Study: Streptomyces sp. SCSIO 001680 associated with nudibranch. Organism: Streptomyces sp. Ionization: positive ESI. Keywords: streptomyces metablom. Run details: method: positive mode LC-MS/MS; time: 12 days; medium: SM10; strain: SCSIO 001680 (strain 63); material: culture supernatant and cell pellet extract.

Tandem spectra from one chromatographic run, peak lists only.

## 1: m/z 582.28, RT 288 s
above 30% of base peak:
126.16	582.28
10-30%:
564.27
below 10%:
116.14	168.15	199.15	249.19

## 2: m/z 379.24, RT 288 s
above 30% of base peak:
154.14	242.17
10-30%:
138.15	210.15	379.23
below 10%:
83.14	126.16	150.15	224.16	377.22

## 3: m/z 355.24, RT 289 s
above 30% of base peak:
355.24
10-30%:
178.17	192.18	196.18	265.22
below 10%:
126.16	180.15	190.17	251.21	337.23

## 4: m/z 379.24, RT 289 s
above 30% of base peak:
154.14	242.17
10-30%:
138.15	210.15	379.23
below 10%:
83.14	150.15	190.17	224.16	377.22

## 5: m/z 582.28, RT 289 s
above 30% of base peak:
126.16	582.28
10-30%:
564.27
below 10%:
152.16	199.15	249.19

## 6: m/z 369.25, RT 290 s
above 30% of base peak:
369.25
10-30%:
101.14	126.16	164.16	249.19
below 10%:
70.17	148.17	178.17	296.21

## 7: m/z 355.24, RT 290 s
above 30% of base peak:
355.24
10-30%:
126.16	178.17	180.15	192.18	196.18	265.22
below 10%:
164.16	194.16	337.23

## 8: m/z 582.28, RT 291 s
above 30% of base peak:
126.16	582.28
10-30%:
564.27
below 10%:
178.14	249.19

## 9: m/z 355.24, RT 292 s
above 30% of base peak:
355.24
10-30%:
126.16	178.17	192.18	196.18	265.22	337.23
below 10%:
164.16	180.15	190.17

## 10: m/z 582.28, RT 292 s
above 30% of base peak:
126.16	582.28
10-30%:
564.27
below 10%:
221.20	249.19

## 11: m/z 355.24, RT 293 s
above 30% of base peak:
355.24
10-30%:
126.16	154.14	178.17	192.18	196.18	265.22	337.23
below 10%:
180.15	251.21

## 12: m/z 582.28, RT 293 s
above 30% of base peak:
126.16	582.28
10-30%:
564.27
below 10%:
152.17	178.13	221.20	249.19

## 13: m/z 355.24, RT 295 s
above 30% of base peak:
355.24
10-30%:
126.16	154.14	178.17	180.15	192.18	196.18	265.22
below 10%:
164.16	337.23

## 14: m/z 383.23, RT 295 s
above 30% of base peak:
383.23
10-30%:
126.16	148.17	164.16	249.19
below 10%:
122.17	151.13	176.16	194.16	281.21

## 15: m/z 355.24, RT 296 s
above 30% of base peak:
355.24
10-30%:
126.16	154.14	178.17	192.18	196.18
below 10%:
164.16	180.15	265.22	337.23

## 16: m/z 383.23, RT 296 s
above 30% of base peak:
383.23
10-30%:
126.16	148.17	164.16	194.16	249.19
below 10%:
84.17	178.17	281.21

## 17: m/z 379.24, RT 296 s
above 30% of base peak:
150.15	242.17
10-30%:
138.15	152.16	210.15	379.24
below 10%:
168.15

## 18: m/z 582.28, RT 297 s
above 30% of base peak:
126.16	582.28
10-30%:
564.27
below 10%:
199.15

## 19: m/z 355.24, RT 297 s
above 30% of base peak:
355.24
10-30%:
126.16	154.14	178.17	192.18	196.18	337.23
below 10%:
164.16	180.15	265.22

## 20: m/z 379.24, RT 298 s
above 30% of base peak:
242.17
10-30%:
138.15	150.15	152.16	210.15	379.24
below 10%:
168.15

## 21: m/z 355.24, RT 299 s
above 30% of base peak:
355.24
10-30%:
126.16	178.17	192.18	196.18	265.22	337.23
below 10%:
154.14	180.15	182.16

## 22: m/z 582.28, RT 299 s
above 30% of base peak:
126.16
10-30%:
564.27	582.28
below 10%:
178.14

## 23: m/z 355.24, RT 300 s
above 30% of base peak:
355.24
10-30%:
178.17	192.18	196.18	265.22
below 10%:
126.16	180.15	182.17	190.17	337.23

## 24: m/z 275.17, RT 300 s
above 30% of base peak:
82.16	275.17
10-30%:
162.14	273.19
below 10%:
148.14	231.18

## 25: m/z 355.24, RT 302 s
above 30% of base peak:
355.24
10-30%:
178.17	192.18	196.18	265.22	337.23
below 10%:
126.16	180.15	182.17	190.17

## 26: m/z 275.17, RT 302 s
above 30% of base peak:
82.16	275.17
10-30%:
162.15	273.19
below 10%:
138.15	148.14	231.18

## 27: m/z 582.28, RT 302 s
above 30% of base peak:
126.16	582.28
10-30%:
564.27
below 10%:
199.15

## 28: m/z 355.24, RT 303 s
above 30% of base peak:
355.24
10-30%:
126.16	154.14	178.17	180.15	196.18	265.22
below 10%:
182.17	192.18	337.23

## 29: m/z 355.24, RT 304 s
above 30% of base peak:
126.16	154.14	355.24
10-30%:
138.15	166.14	178.17	180.15	192.18	196.18	265.22

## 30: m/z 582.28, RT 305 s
above 30% of base peak:
126.16	582.28
10-30%:
249.19	564.27
below 10%:
199.15

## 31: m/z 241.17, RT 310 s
above 30% of base peak:
241.17
10-30%:
140.17	212.17	226.15
below 10%:
89.15	110.17	124.14	126.16

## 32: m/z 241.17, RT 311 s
above 30% of base peak:
241.17
10-30%:
140.17	212.17
below 10%:
70.17	110.14	226.14

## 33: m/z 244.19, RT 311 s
above 30% of base peak:
126.16	140.17	212.17	244.19
10-30%:
70.17	89.15	101.14	110.17	138.15	242.17

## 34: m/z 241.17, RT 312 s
above 30% of base peak:
241.17
10-30%:
198.12	212.17	226.14
below 10%:
70.17	110.14	124.14	126.16	140.17

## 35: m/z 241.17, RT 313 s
above 30% of base peak:
241.17
10-30%:
198.12	226.15
below 10%:
97.13	126.16	140.17	170.17	212.17

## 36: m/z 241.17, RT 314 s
above 30% of base peak:
241.17
10-30%:
126.16	140.17	198.12	212.17	226.15
below 10%:
89.15	124.14

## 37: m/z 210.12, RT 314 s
above 30% of base peak:
210.12
10-30%:
123.08
below 10%:
70.17

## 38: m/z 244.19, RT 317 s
above 30% of base peak:
126.16	140.17	212.17	244.19
10-30%:
70.17	89.15	101.14	110.17	124.14	138.15

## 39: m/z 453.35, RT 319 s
above 30% of base peak:
100.19	210.19	453.35
below 10%:
128.14	226.23	326.30

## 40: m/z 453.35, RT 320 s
above 30% of base peak:
100.19	210.19	453.35
10-30%:
182.20
below 10%:
83.18	111.12	126.16	128.14	226.23	326.30

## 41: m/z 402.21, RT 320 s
above 30% of base peak:
243.18	287.16
10-30%:
174.14	400.23	402.21
below 10%:
80.14	126.16	148.13

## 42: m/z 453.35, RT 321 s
above 30% of base peak:
100.19	210.19	453.35
10-30%:
182.20	226.23	326.30
below 10%:
83.18	111.12	139.15	435.34

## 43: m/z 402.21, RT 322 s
above 30% of base peak:
287.16
10-30%:
174.14	241.17	243.18	402.21
below 10%:
80.14	120.15	146.16	158.15	176.16

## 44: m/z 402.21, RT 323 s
above 30% of base peak:
287.16
10-30%:
174.14	241.17	243.18	402.21
below 10%:
80.14	146.16	158.15	176.16	400.24

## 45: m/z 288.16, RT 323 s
above 30% of base peak:
244.18	288.16
10-30%:
126.16	161.12	175.14	229.16	256.15
below 10%:
97.14	124.14

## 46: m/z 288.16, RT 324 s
above 30% of base peak:
244.18	288.16
10-30%:
161.13	175.14	229.16
below 10%:
126.16	200.16	256.15

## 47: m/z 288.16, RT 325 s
above 30% of base peak:
244.18	288.16
10-30%:
161.12	175.14	229.16
below 10%:
126.16	186.12	201.13	212.16	242.16

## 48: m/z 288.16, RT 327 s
above 30% of base peak:
244.18	288.16
10-30%:
161.12	175.14	229.16
below 10%:
126.16	148.12	201.13	212.16	242.16

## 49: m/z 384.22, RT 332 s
above 30% of base peak:
384.22
10-30%:
382.22
below 10%:
89.15	126.16	133.15	269.19

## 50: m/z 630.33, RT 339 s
above 30% of base peak:
221.10	630.33
10-30%:
230.23	302.23
below 10%:
86.19	410.29

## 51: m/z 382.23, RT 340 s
above 30% of base peak:
269.19	382.23
10-30%:
200.15
below 10%:
89.15	116.14

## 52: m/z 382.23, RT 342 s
above 30% of base peak:
200.15	382.23
10-30%:
148.13	269.19
below 10%:
70.17

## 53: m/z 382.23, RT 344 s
above 30% of base peak:
200.15	269.19	382.23
10-30%:
128.14	338.24
below 10%:
70.17

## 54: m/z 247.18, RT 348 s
above 30% of base peak:
178.13	247.18
10-30%:
150.15	203.16
below 10%:
70.16	106.14	108.16

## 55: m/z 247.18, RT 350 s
above 30% of base peak:
178.14	247.18
10-30%:
150.15
below 10%:
70.17	106.14	108.16	203.16

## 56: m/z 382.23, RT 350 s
above 30% of base peak:
200.15	269.19	382.23
below 10%:
70.17

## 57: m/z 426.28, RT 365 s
above 30% of base peak:
226.11	241.13	365.24	409.26	426.28
10-30%:
211.13	253.13	307.20	333.22	377.24

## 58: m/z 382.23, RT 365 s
above 30% of base peak:
200.15	269.19	382.23
10-30%:
172.16	338.24
below 10%:
70.17	120.15	128.14	239.19	267.18

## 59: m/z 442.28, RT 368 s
above 30% of base peak:
179.13	194.20	222.19	264.22	442.28
10-30%:
84.14	161.12	246.22	410.25	424.27

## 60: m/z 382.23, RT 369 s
above 30% of base peak:
200.15	382.23
10-30%:
172.16	269.19
below 10%:
70.17	128.14

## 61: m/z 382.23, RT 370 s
above 30% of base peak:
200.15	382.23
10-30%:
172.16	269.19
below 10%:
70.17	94.15	255.18	267.18

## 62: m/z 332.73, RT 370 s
above 30% of base peak:
116.14
10-30%:
70.17	242.22
below 10%:
202.20

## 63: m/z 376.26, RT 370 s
above 30% of base peak:
100.16	128.14	376.26
below 10%:
186.15	220.10

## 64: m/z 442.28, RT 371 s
above 30% of base peak:
179.13	194.20	222.19	236.24	246.22	264.22	442.28
10-30%:
84.14	410.25	424.27

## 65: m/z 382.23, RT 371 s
above 30% of base peak:
200.15	382.23
10-30%:
172.16	269.19
below 10%:
70.17	116.14	128.14	267.18	338.24

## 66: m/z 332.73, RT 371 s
above 30% of base peak:
116.14
10-30%:
70.17	242.22
below 10%:
202.20

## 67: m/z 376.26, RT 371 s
above 30% of base peak:
100.16	128.14
10-30%:
376.26
below 10%:
126.16	220.10

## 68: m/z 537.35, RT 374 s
above 30% of base peak:
373.24	422.29
10-30%:
244.24	405.26
below 10%:
138.15

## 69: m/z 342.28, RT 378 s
above 30% of base peak:
128.14	342.28
10-30%:
100.16

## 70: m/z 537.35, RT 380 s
above 30% of base peak:
373.24	422.29
10-30%:
230.23	345.25	405.26
below 10%:
133.15	244.24

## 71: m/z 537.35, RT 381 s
above 30% of base peak:
373.24	422.29
10-30%:
244.24	258.21	390.27	405.26
below 10%:
202.20	230.22	242.22	345.25

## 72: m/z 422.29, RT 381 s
above 30% of base peak:
244.24	390.27	422.29
10-30%:
202.20	258.21	373.24
below 10%:
147.11	179.13	242.22	316.21

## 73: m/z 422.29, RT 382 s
above 30% of base peak:
244.24	390.27	422.29
10-30%:
202.20	258.21	373.24
below 10%:
147.11	240.17	242.22	245.24

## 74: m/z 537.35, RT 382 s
above 30% of base peak:
390.27	422.29
10-30%:
244.24	258.21	373.24	423.29
below 10%:
179.13	202.20	242.22	260.23

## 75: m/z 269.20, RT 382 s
above 30% of base peak:
116.14	211.68
10-30%:
70.17	108.14	137.13	147.11	200.19	212.18	244.24
below 10%:
92.13

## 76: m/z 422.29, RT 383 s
above 30% of base peak:
244.24	390.27	422.29
10-30%:
202.20	258.21
below 10%:
147.11	200.19	242.22	245.24	373.24

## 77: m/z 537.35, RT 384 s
above 30% of base peak:
390.27	422.29
10-30%:
244.24	258.21	423.29
below 10%:
179.13	202.20	243.23	260.23	373.24

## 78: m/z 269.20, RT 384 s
above 30% of base peak:
116.14	211.68
10-30%:
70.17	108.14	137.13	147.11	200.19	212.18	244.24
below 10%:
92.14

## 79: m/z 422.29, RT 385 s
above 30% of base peak:
244.24	390.27	422.29
10-30%:
202.20	258.21
below 10%:
147.11	242.22	245.24	316.21	373.24

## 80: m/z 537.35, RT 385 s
above 30% of base peak:
390.27	422.29
10-30%:
244.24	258.21	423.29
below 10%:
202.20	243.23	245.24	260.23	373.24

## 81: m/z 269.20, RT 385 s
above 30% of base peak:
116.14	211.68	212.18
10-30%:
70.17	108.14	137.13	147.11	200.19	244.24
below 10%:
92.13

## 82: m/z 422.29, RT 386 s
above 30% of base peak:
244.24	390.27	422.29
10-30%:
202.20	258.21
below 10%:
147.11	200.19	242.22	245.24	373.24

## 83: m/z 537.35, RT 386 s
above 30% of base peak:
390.27	422.29
10-30%:
244.24	258.21	423.29
below 10%:
202.20	242.22	245.24	260.23	373.24

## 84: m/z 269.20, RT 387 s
above 30% of base peak:
116.14	211.68
10-30%:
70.17	108.14	137.13	147.11	200.19	212.18	244.24
below 10%:
92.14

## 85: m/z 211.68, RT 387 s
above 30% of base peak:
92.14	108.14	137.13	147.12	200.19	210.12	211.68
10-30%:
80.14	132.14	190.66

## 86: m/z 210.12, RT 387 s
above 30% of base peak:
92.14	137.13	210.12
10-30%:
80.14	108.15	120.15	134.13	147.11	160.17	200.19

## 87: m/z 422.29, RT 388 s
above 30% of base peak:
244.24	390.27	422.29
10-30%:
202.20	258.21
below 10%:
147.11	200.19	242.22	245.24	373.24

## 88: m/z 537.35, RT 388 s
above 30% of base peak:
244.24	390.27	422.29
10-30%:
258.21	423.29
below 10%:
179.13	202.20	242.22	245.24	373.24

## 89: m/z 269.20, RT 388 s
above 30% of base peak:
116.14	211.68	212.18
10-30%:
70.17	108.14	137.13	147.11	200.19	244.24
below 10%:
92.13

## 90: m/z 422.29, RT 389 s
above 30% of base peak:
244.24	390.27	422.29
10-30%:
202.20	242.22	258.21
below 10%:
147.11	200.19	245.24	373.24

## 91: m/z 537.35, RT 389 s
above 30% of base peak:
244.24	390.27	422.29
10-30%:
258.21
below 10%:
179.13	202.20	242.22	260.23	348.22	373.24

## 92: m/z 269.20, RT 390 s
above 30% of base peak:
116.14	211.68
10-30%:
70.17	92.14	108.14	137.13	147.11	200.19	202.20	244.24

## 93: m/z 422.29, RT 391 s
above 30% of base peak:
244.24	390.27	422.29
10-30%:
202.20	258.21
below 10%:
147.11	242.22	245.24	348.22	373.24

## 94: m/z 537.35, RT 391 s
above 30% of base peak:
244.24	390.27	422.29
10-30%:
258.21	373.24
below 10%:
147.11	179.13	202.20	260.23	348.22

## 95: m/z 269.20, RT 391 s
above 30% of base peak:
70.17	116.14	211.68
10-30%:
92.14	108.14	137.13	147.11	200.19	212.18	244.24

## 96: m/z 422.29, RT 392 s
above 30% of base peak:
244.24	390.27	422.29
10-30%:
202.20	258.22	373.24	392.25
below 10%:
147.12	242.22	282.21

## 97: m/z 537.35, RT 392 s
above 30% of base peak:
244.24	390.27	422.29
10-30%:
202.20	258.22
below 10%:
147.12	242.22	314.23	348.23	373.24

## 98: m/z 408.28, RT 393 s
above 30% of base peak:
376.25	408.28
10-30%:
116.14	146.12	284.23	309.22
below 10%:
82.16	171.11	211.13

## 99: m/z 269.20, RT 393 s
above 30% of base peak:
70.17	108.14	116.14	211.68
10-30%:
92.14	137.13	147.11	200.19	202.20	244.24

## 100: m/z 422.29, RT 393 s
above 30% of base peak:
244.24	258.22	390.27	422.29
10-30%:
147.11	202.20	392.24
below 10%:
161.13	242.22	373.24
